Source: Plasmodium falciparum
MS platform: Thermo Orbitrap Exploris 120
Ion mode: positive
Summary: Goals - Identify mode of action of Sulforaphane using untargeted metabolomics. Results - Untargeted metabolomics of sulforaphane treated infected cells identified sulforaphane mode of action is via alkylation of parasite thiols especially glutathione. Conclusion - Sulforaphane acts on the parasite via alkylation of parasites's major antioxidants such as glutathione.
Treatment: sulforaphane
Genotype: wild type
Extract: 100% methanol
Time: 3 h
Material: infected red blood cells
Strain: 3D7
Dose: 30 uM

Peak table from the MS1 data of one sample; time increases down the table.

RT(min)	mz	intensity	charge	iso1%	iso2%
18.64	340.273	3.3e5	-	-	-
18.64	340.249	2.8e5	-	-	-
18.64	454.367	2.3e5	-	-	-
18.65	112.087	1.8e6	1	6	-
18.65	762.601	1.7e6	-	-	-
18.65	106.086	4.0e5	-	-	-
18.65	90.634	2.6e5	-	-	-
18.65	72.044	2.4e5	-	-	-
18.65	90.410	2.3e5	-	-	-
18.65	791.632	2.2e5	-	-	-
18.67	841.716	5.9e5	1	48	-
18.70	162.149	2.4e6	-	-	-
18.70	95.060	1.5e6	-	-	-
18.72	638.573	5.0e5	-	-	-
18.76	119.060	2.3e5	-	-	-
18.78	640.588	3.5e5	-	-	-
18.79	89.071	7.6e5	-	-	-
18.79	166.089	5.5e5	-	-	-
18.79	748.584	2.9e5	-	-	-
18.82	100.112	8.8e5	-	-	-
18.84	88.076	1.1e6	-	-	-
18.84	171.113	1.0e6	-	-	-
18.87	801.685	5.0e5	-	-	-
18.96	90.634	2.3e5	-	-	-
19.00	146.980	2.1e6	-	-	-
19.04	679.481	3.2e5	-	-	-
19.05	151.032	1.1e6	1	13	-
19.07	227.168	4.1e5	-	-	-
19.08	88.076	1.1e6	-	-	-
19.10	90.091	2.2e6	1	6	-
19.11	227.169	3.3e5	-	-	-
19.14	340.273	3.1e5	2	39	-
19.19	88.076	1.1e6	-	-	-
19.20	829.716	2.5e5	1	66	-
19.26	340.248	3.0e5	-	-	-
19.36	166.089	4.4e5	-	-	-
19.39	679.561	2.3e5	-	-	-
19.40	146.980	1.4e6	-	-	-
19.43	340.273	3.2e5	-	-	-
19.46	74.096	7.8e5	-	-	-
